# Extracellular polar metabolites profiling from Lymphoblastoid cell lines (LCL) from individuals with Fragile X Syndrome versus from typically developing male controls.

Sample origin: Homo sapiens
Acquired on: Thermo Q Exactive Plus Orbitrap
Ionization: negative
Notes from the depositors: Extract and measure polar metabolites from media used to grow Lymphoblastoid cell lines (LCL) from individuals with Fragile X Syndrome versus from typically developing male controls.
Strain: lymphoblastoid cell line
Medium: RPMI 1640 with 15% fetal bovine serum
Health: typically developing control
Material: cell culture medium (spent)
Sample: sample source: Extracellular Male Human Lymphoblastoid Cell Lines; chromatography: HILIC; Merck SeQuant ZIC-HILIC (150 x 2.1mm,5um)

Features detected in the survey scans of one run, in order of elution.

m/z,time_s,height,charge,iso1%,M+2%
100.998,34,6.8e4,-,-,-
215.057,34,5.8e4,-,-,-
139.061,34,4.9e4,-,-,-
215.104,34,4.8e4,-,-,-
84.019,39,8.5e4,-,-,-
226.109,39,7.9e4,-,-,-
174.041,39,7.2e4,-,-,-
71.012,39,7.1e4,-,-,-
112.050,39,6.9e4,-,-,-
113.023,39,6.6e4,-,-,-
190.081,39,5.1e4,-,-,-
127.014,39,4.8e4,-,-,-
334.896,39,4.7e4,-,-,-
220.083,43,5.5e4,-,-,-
117.020,45,2.0e5,-,-,-
106.043,45,8.6e4,-,-,-
136.998,45,7.0e4,-,-,-
106.036,45,6.8e4,-,-,-
137.054,45,6.2e4,-,-,-
189.089,45,6.2e4,-,-,-
180.041,45,5.4e4,-,-,-
92.994,45,5.1e4,-,-,-
216.052,45,4.9e4,-,-,-
108.933,45,4.9e4,-,-,-
107.037,48,1.1e5,-,-,-
181.051,52,5.7e4,-,-,-
146.024,52,5.5e4,-,-,-
131.060,52,5.4e4,-,-,-
170.071,52,5.0e4,-,-,-
176.093,52,4.7e4,-,-,-
76.003,53,2.2e5,-,-,-
117.020,53,1.7e5,-,-,-
136.998,53,8.7e4,-,-,-
123.066,53,8.1e4,-,-,-
119.035,53,8.1e4,-,-,-
73.016,53,6.5e4,-,-,-
76.987,53,5.5e4,-,-,-
178.072,53,5.3e4,-,-,-
215.057,53,5.2e4,-,-,-
195.067,53,5.1e4,-,-,-
72.008,53,4.6e4,-,-,-
164.057,53,4.6e4,-,-,-
151.070,55,6.0e4,-,-,-
197.057,55,5.6e4,-,-,-
174.041,55,5.1e4,-,-,-
84.044,55,5.1e4,-,-,-
166.053,58,4.4e5,-,-,-
106.043,61,7.1e4,-,-,-
188.939,61,5.7e4,-,-,-
85.039,62,5.9e4,-,-,-
217.084,62,5.1e4,-,-,-
117.020,68,1.7e5,-,-,-
189.089,68,6.8e4,-,-,-
112.003,68,5.0e4,-,-,-
135.044,68,4.7e4,-,-,-
122.054,68,4.6e4,-,-,-
106.036,75,5.1e4,-,-,-
136.998,77,6.2e4,-,-,-
72.992,77,5.3e4,-,-,-
201.089,78,1.2e5,-,-,-
172.051,78,1.2e5,-,-,-
227.105,78,1.1e5,-,-,-
158.054,78,1.1e5,-,-,-
189.089,78,8.6e4,-,-,-
178.072,78,7.6e4,-,-,-
215.068,78,7.6e4,-,-,-
188.082,78,7.5e4,-,-,-
217.084,78,7.2e4,-,-,-
170.071,78,6.3e4,-,-,-
207.088,78,6.3e4,-,-,-
270.111,78,5.7e4,-,-,-
168.077,78,5.7e4,-,-,-
149.071,78,5.1e4,-,-,-
215.057,78,4.7e4,-,-,-
201.041,78,4.7e4,-,-,-
231.088,78,4.7e4,-,-,-
187.073,80,1.1e5,-,-,-
119.035,80,8.3e4,-,-,-
217.073,80,8.3e4,-,-,-
189.041,80,7.5e4,-,-,-
181.051,80,6.1e4,-,-,-
176.093,80,5.9e4,-,-,-
164.065,80,5.7e4,-,-,-
216.052,80,5.5e4,-,-,-
197.057,80,5.2e4,-,-,-
186.041,80,4.9e4,-,-,-
127.014,80,4.8e4,-,-,-
94.003,81,2.4e5,-,-,-
117.019,81,2.3e5,-,-,-
155.035,81,1.8e5,-,-,-
241.084,81,1.3e5,-,-,-
137.046,81,1.0e5,-,-,-
115.014,81,1.0e5,-,-,-
106.043,81,9.1e4,-,-,-
146.046,81,8.5e4,-,-,-
218.104,81,8.3e4,-,-,-
84.019,81,8.1e4,-,-,-
220.083,81,6.9e4,-,-,-
231.100,81,6.7e4,-,-,-
112.050,81,6.3e4,-,-,-
152.082,81,6.0e4,-,-,-
194.056,81,5.4e4,-,-,-
214.109,81,5.3e4,-,-,-
206.068,81,5.2e4,-,-,-
176.065,81,5.1e4,-,-,-
175.025,81,5.1e4,-,-,-
148.070,81,5.0e4,-,-,-
245.115,81,4.9e4,-,-,-
180.041,81,4.9e4,-,-,-
199.098,81,4.9e4,-,-,-
112.003,81,4.9e4,-,-,-
107.060,81,4.8e4,-,-,-
139.061,81,4.8e4,-,-,-
100.003,83,1.2e5,-,-,-
126.030,83,7.5e4,-,-,-
106.037,83,6.8e4,-,-,-
102.055,89,5.0e4,-,-,-
164.115,89,4.7e4,-,-,-
123.044,89,4.6e4,-,-,-
92.994,91,5.5e4,-,-,-
146.024,91,5.3e4,-,-,-
179.988,93,4.8e4,-,-,-
204.052,94,5.0e4,-,-,-
153.991,94,4.9e4,-,-,-
188.939,97,6.0e4,-,-,-
136.998,99,6.8e4,-,-,-
217.084,102,5.1e4,-,-,-
117.020,103,1.6e5,-,-,-
164.065,103,4.9e4,-,-,-
103.998,105,4.9e4,-,-,-
107.037,106,1.0e5,-,-,-
195.905,106,6.2e4,-,-,-
194.905,109,3.6e5,-,-,-
148.070,109,5.5e4,-,-,-
176.093,109,5.4e4,-,-,-
152.082,109,4.6e4,-,-,-
287.143,110,3.9e5,2,34,-
280.135,110,2.8e5,2,36,-
117.020,110,1.8e5,-,-,-
547.262,110,1.1e5,1,28,-
106.043,110,8.5e4,-,-,-
136.998,110,8.4e4,-,-,-
135.038,110,8.1e4,-,-,-
181.051,110,5.7e4,-,-,-
199.081,110,5.3e4,-,-,-
220.083,110,4.8e4,-,-,-
199.098,110,4.8e4,-,-,-
186.041,110,4.6e4,-,-,-
274.125,111,3.6e5,2,33,-
272.120,112,3.6e5,2,29,-
286.135,112,8.1e4,-,-,-
258.104,112,6.8e4,-,-,-
146.046,112,6.7e4,-,-,-
170.071,112,6.4e4,-,-,-
280.116,112,5.8e4,-,-,-
217.084,112,5.6e4,-,-,-
107.060,112,5.3e4,-,-,-
266.120,112,1.6e5,2,34,-
281.124,113,2.1e5,2,26,-
337.205,113,1.8e5,1,26,-
260.109,113,8.4e4,-,-,-
207.088,113,6.3e4,-,-,-
321.210,113,5.3e4,-,-,-
479.305,113,4.7e4,-,-,-
279.127,113,4.6e4,-,-,-
465.289,114,1.6e5,1,29,-
225.133,114,1.3e5,2,29,-
467.305,114,1.1e5,1,28,-
222.093,114,5.1e4,-,-,-
86.023,115,4.5e5,-,-,-
161.913,115,1.1e5,-,-,-
243.899,115,1.1e5,-,-,-
381.232,115,1.1e5,1,16,-
332.174,115,1.1e5,2,28,-
232.084,115,9.1e4,-,-,-
417.210,115,7.4e4,1,33,-
425.258,115,6.6e4,-,-,-
174.041,115,6.5e4,-,-,-
250.145,115,6.1e4,-,-,-
126.030,115,5.6e4,-,-,-
353.200,115,3.0e5,1,19,7
421.226,115,7.2e4,-,-,-
419.257,115,6.1e4,-,-,-
307.158,115,6.1e4,-,-,-
437.258,115,4.9e4,-,-,-
307.264,116,3.0e5,1,20,-
397.226,116,1.5e5,1,27,-
239.148,116,9.3e4,-,-,-
333.280,116,9.2e4,-,-,-
441.253,116,9.0e4,-,-,-
347.259,116,6.7e4,-,-,-
391.225,116,6.5e4,-,-,-
350.125,116,5.9e4,-,-,-
279.163,116,5.6e4,-,-,-
267.109,116,5.3e4,-,-,-
134.054,116,5.2e4,-,-,-
323.168,116,4.8e4,-,-,-
301.217,116,2.4e5,1,26,-
309.280,116,1.9e5,1,33,-
295.264,118,1.6e5,1,14,-
